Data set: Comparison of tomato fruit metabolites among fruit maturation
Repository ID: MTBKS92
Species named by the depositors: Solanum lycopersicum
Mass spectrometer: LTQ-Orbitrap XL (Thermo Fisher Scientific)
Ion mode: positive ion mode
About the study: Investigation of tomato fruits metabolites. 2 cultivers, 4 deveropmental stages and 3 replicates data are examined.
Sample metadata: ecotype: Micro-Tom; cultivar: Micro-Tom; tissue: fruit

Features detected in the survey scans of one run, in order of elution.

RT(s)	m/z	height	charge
3178	732.547	8.6e4	1
3180	102.091	4.1e5	-
3180	235.185	8.8e4	-
3180	235.176	6.4e4	-
3186	688.520	1.6e5	1
3190	644.494	2.4e5	1
3200	600.468	3.1e5	1
3200	235.175	4.9e4	-
3204	556.442	3.7e5	1
3210	512.416	3.6e5	1
3215	235.184	8.2e4	-
3217	468.389	3.6e5	1
3219	283.175	4.5e4	-
3225	424.363	3.2e5	1
3225	407.337	5.4e4	-
3229	380.337	1.3e5	1
3229	336.311	6.2e4	-
3231	363.310	1.2e5	1
3231	195.123	5.6e4	-
3233	319.284	5.5e4	1
3235	151.097	5.5e4	-
3245	102.091	4.3e5	-
3249	235.176	4.9e4	-
3253	235.175	5.1e4	-
3253	487.297	4.9e4	1
3255	504.324	6.7e4	1
3261	102.091	4.1e5	-
3278	102.091	3.7e5	-
3296	407.337	5.7e4	1
3296	425.366	5.2e4	-
3300	247.118	1.8e5	1
3302	363.310	1.5e5	1
3302	380.337	1.2e5	1
3304	319.284	1.2e5	1
3308	336.311	9.6e4	1
3326	102.091	4.0e5	-
3326	254.248	8.0e4	1
3333	1101.696	2.2e5	-
3352	102.091	4.1e5	-
3368	790.589	1.0e5	1
3370	336.326	1.0e5	-
3370	235.175	4.5e4	-
3374	746.562	2.9e5	1
3383	102.091	4.1e5	-
3385	660.516	5.2e4	-
3387	235.176	4.5e4	-
3393	641.483	4.5e4	1
3396	679.439	4.8e4	-
3401	597.457	7.1e4	1
3410	635.413	8.0e4	-
3411	553.431	8.4e4	1
3411	247.118	6.4e4	-
3413	710.432	6.8e4	1
3415	371.228	5.9e4	-
3418	280.263	4.3e5	1
3418	102.091	3.6e5	-
3418	591.387	6.6e4	-
3420	263.237	6.1e4	1
3421	509.405	9.7e4	1
3421	327.201	9.1e4	1
3421	528.438	5.6e4	-
3423	547.361	6.5e4	-
3425	235.176	4.9e4	-
3428	527.435	3.7e5	-
3428	102.091	3.6e5	-
3428	283.175	1.3e5	-
3434	503.334	6.7e4	1
3435	102.091	3.6e5	-
3439	465.378	1.2e5	-
3442	239.149	1.4e5	-
3444	459.308	6.0e4	1
3446	102.091	3.8e5	-
3446	421.352	1.8e5	1
3448	336.326	2.9e5	1
3454	102.091	3.8e5	-
3456	195.123	1.7e5	1
3456	422.384	5.3e4	1
3457	377.326	4.3e5	1
3457	350.326	2.2e5	1
3457	333.300	1.8e5	1
3457	151.097	1.6e5	1
3467	378.358	5.2e4	1
3475	132.004	8.1e4	-
3475	235.176	6.5e4	-
3477	102.091	3.7e5	-
3477	268.263	8.9e4	1
3479	107.070	4.9e4	-
3495	102.091	3.6e5	-
3529	235.176	5.5e4	-
3535	102.091	3.4e5	-
3549	804.604	7.9e4	1
3559	102.091	3.4e5	-
3565	235.176	4.5e4	-
3573	760.578	2.3e5	1
3577	102.091	3.2e5	-
3579	235.185	7.0e4	-
3580	717.555	1.6e5	-
3580	674.532	4.8e4	1
3586	716.552	4.1e5	-
3588	352.321	4.1e5	1
3606	371.228	5.0e4	1
3608	102.091	3.4e5	-
3610	649.429	5.0e4	-
3612	611.473	5.7e4	1
3615	463.131	9.5e4	1
3615	586.480	5.4e4	-
3622	102.091	3.2e5	-
3624	567.447	7.3e4	1
3624	605.402	5.8e4	1
3631	523.420	7.8e4	1
3633	102.091	3.2e5	-
3635	327.201	8.4e4	-
3636	235.176	5.1e4	-
3638	283.175	1.3e5	1
3640	102.091	3.0e5	-
3640	561.376	5.7e4	1
3650	479.394	9.9e4	1
3650	205.633	9.6e4	2
3650	517.350	6.1e4	1
3650	415.237	5.4e4	-
3650	331.284	5.0e4	1
3652	1102.700	1.5e5	-
3652	401.248	5.4e4	-
3652	435.306	5.4e4	1
3652	313.274	4.8e4	1
3652	416.275	4.7e4	1
3654	752.443	6.8e4	1
3656	234.132	5.6e4	2
3663	473.324	5.0e4	1
3665	195.123	1.7e5	1
3665	435.368	1.7e5	1
3667	239.149	1.3e5	1
3669	392.345	8.6e4	-
3676	391.342	3.6e5	-
3680	436.399	5.1e4	1
3683	364.342	2.1e5	1
3683	151.096	1.6e5	-
3688	265.253	1.0e5	1
3688	247.242	5.6e4	1
3688	282.271	4.6e4	-
3690	347.316	1.6e5	1
3690	392.373	4.6e4	-
3697	102.091	3.4e5	-
3697	107.070	4.7e4	-
3706	102.091	3.1e5	-
3717	372.347	1.2e5	1
3721	235.175	4.5e4	-
3791	235.175	5.1e4	-
3793	235.184	7.7e4	-
3793	235.186	5.4e4	-
3797	102.091	3.0e5	-
3799	354.337	6.7e4	1
3827	235.176	4.8e4	-
3844	102.091	2.6e5	-
3858	124.015	5.7e4	-
3878	235.176	5.0e4	-
3886	102.091	2.6e5	-
3896	235.185	7.1e4	-
3905	545.944	9.0e4	-
3927	414.358	8.1e4	-
3974	513.405	1.8e5	1
3974	517.400	5.4e4	1
3974	545.395	5.3e4	1
3976	527.384	4.9e4	1
3997	871.479	5.9e4	1
3999	379.156	5.0e4	2
4000	682.363	6.3e4	1
4004	102.091	2.5e5	-
4007	235.185	5.2e4	1
4015	284.295	1.7e5	1
4031	371.101	4.8e4	1
4060	219.648	1.7e5	-
4060	429.279	5.6e4	1
4062	741.582	1.7e5	1
4062	463.337	1.1e5	-
4062	370.802	7.6e4	-
4062	453.253	5.3e4	-
4062	267.268	5.1e4	1
4062	736.597	4.6e4	-
4064	248.148	1.4e5	-
4064	565.429	1.1e5	2
4064	444.306	9.3e4	-
4064	232.173	7.3e4	2
4064	249.148	6.9e4	2
4066	386.275	3.1e5	2
4066	359.316	2.9e5	1
4066	341.305	2.8e5	1
4066	557.443	2.5e5	2
4066	761.588	1.4e5	1
4066	549.454	1.2e5	2
4066	403.280	5.9e4	-
4066	742.636	5.3e4	1
4066	376.342	4.7e4	1
4067	378.289	2.8e5	2
4067	770.535	1.3e5	1
4067	423.286	1.3e5	-
4067	370.300	1.3e5	-
4067	443.268	7.5e4	1
4067	801.576	6.9e4	1
4069	227.634	7.6e4	2
4069	220.150	4.8e4	-
4069	248.649	4.6e4	-
4071	188.000	7.5e4	-
4071	199.135	6.3e4	-
4071	458.232	4.9e4	-
4073	338.342	5.1e4	1
4075	384.347	5.7e4	-
4100	546.278	7.9e4	-
4124	235.185	5.8e4	-
4144	541.281	6.1e4	-
4146	540.612	1.5e5	-
4175	235.176	4.7e4	-
4183	534.937	6.5e4	-
4197	235.176	4.6e4	-
4267	442.389	6.3e4	1
4271	235.185	7.2e4	-
4271	235.175	4.6e4	-
4277	535.271	6.0e4	-
4334	540.947	1.4e5	1
4429	102.091	1.2e5	-
4430	551.351	5.6e4	2
4511	391.284	3.3e5	1
4513	149.023	9.5e4	1
4537	111.020	5.5e4	-
4589	470.420	1.3e5	1
4640	235.185	5.2e4	-
4723	399.347	6.1e4	1
4818	144.982	1.5e5	-
4856	144.982	1.5e5	-
4871	144.982	1.4e5	-
4885	144.982	1.5e5	-
4914	144.982	1.3e5	-
4973	144.982	1.8e5	-
4973	427.378	5.5e4	1
4994	146.980	9.7e4	-
4996	144.982	2.1e5	-
5017	144.982	2.3e5	-
5029	144.982	2.5e5	-
5033	547.361	4.6e4	-
5077	144.982	2.4e5	-
5085	144.982	2.5e5	-
5098	146.980	1.1e5	1
5116	144.982	2.5e5	1
5134	144.982	2.4e5	-
5151	144.982	2.2e5	-
5153	850.251	5.2e4	1
5189	144.982	2.0e5	-
5205	144.982	2.0e5	-
5211	144.982	1.8e5	-
5221	235.184	4.6e4	1
5229	144.982	1.7e5	-
5253	144.982	1.9e5	-
5255	235.185	5.0e4	-
5307	924.270	6.1e4	1
5313	650.593	6.1e4	-
5350	606.567	5.6e4	1
5360	610.184	1.2e5	1
5396	680.480	7.2e4	1
5396	663.454	6.3e4	1
5438	235.185	6.5e4	-
5455	1140.655	5.2e4	-
5481	144.982	1.7e5	-
5493	235.184	6.6e4	-
5547	684.203	5.0e4	1
5588	144.982	2.1e5	-
5756	235.185	5.7e4	-
5778	1139.652	7.9e4	-
5851	1125.684	5.1e4	-
5859	1123.678	2.3e5	1
5862	144.982	1.6e5	-
5868	144.982	2.0e5	-
5868	146.980	1.0e5	1
5870	111.020	1.5e5	-
5870	139.987	1.1e5	-
5870	184.985	6.5e4	-
5872	302.898	7.6e4	-
5872	494.812	4.5e4	-
5873	143.959	3.7e5	-
5873	100.510	3.0e5	-
5873	111.522	2.9e5	-
5873	165.991	2.8e5	-
5873	291.890	2.3e5	-
5873	207.017	2.1e5	-
5873	113.017	1.9e5	-
5873	124.964	1.9e5	-
5873	143.981	1.6e5	-
5873	145.954	1.5e5	-
5873	181.988	1.5e5	-
5873	125.972	1.3e5	-
5873	188.979	1.2e5	-
5873	167.986	1.2e5	-
5873	273.917	1.2e5	-
5873	112.520	1.1e5	-
5873	100.957	9.7e4	-
5873	117.960	8.7e4	-
5873	209.013	8.7e4	-
5873	354.932	8.3e4	1
5873	138.980	8.0e4	-
5873	288.892	7.0e4	-
5873	137.964	6.9e4	-
5873	579.813	6.9e4	1
5873	313.905	6.4e4	-
5873	111.519	5.5e4	-
5873	559.253	5.5e4	3
5873	127.968	5.0e4	-
5873	112.518	4.8e4	-
5873	181.014	4.7e4	-
5873	100.014	4.7e4	-
5873	174.957	4.6e4	-
5873	114.017	4.5e4	-
5873	142.984	4.5e4	-
5874	223.988	2.5e5	1
5874	289.889	2.3e5	-
5874	115.964	1.7e5	-
5874	102.034	1.7e5	-
5874	271.916	1.4e5	-
5874	140.962	1.4e5	-
5874	182.962	1.3e5	-
5874	253.935	9.8e4	-
5874	291.885	9.3e4	-
5874	158.986	7.1e4	-
5874	126.960	6.1e4	-
5874	235.962	6.0e4	-
5874	181.100	5.4e4	-
5874	570.325	5.2e4	2
5876	110.020	4.3e5	1
5876	158.003	3.3e5	-
5876	163.991	3.0e5	-
5876	138.995	2.7e5	1
5876	122.964	2.4e5	-
5876	287.889	1.8e5	-
5876	251.939	1.5e5	-
5876	195.993	1.4e5	-
5876	178.991	1.2e5	-
5876	110.008	8.9e4	-
5876	233.967	6.5e4	-
5876	201.976	6.1e4	-
5876	165.983	5.1e4	-
5877	249.939	1.7e5	-
5877	128.951	8.9e4	-
5877	154.967	8.7e4	-
5877	300.897	6.0e4	-
5877	578.813	4.6e4	-
5880	172.956	2.0e5	-
5880	540.612	7.9e4	3
5880	174.953	5.2e4	-
5882	169.977	8.8e4	-
5882	199.975	8.6e4	-
5882	578.311	6.3e4	-
5882	545.944	5.1e4	3
5884	607.265	3.7e5	1
5884	605.249	8.7e4	-
5884	104.009	6.2e4	-
5884	558.920	5.1e4	-
5887	173.030	2.7e5	1
5887	199.029	1.6e5	-
5889	150.014	1.9e5	-
5889	192.061	1.5e5	1
5889	419.191	5.4e4	-
5891	145.035	1.6e5	-
5891	558.585	6.4e4	-
5891	122.019	6.3e4	-
5901	154.990	4.4e5	-
5910	154.990	3.9e5	-
5910	185.985	6.2e4	-
5916	247.943	1.3e5	-
5917	102.091	4.2e5	-
5917	304.892	9.6e4	-
5930	113.964	4.3e5	-
5946	185.985	7.3e4	-
5960	199.180	6.2e4	-
5965	171.149	2.8e5	-
5970	171.149	3.0e5	-
5970	199.180	6.6e4	-
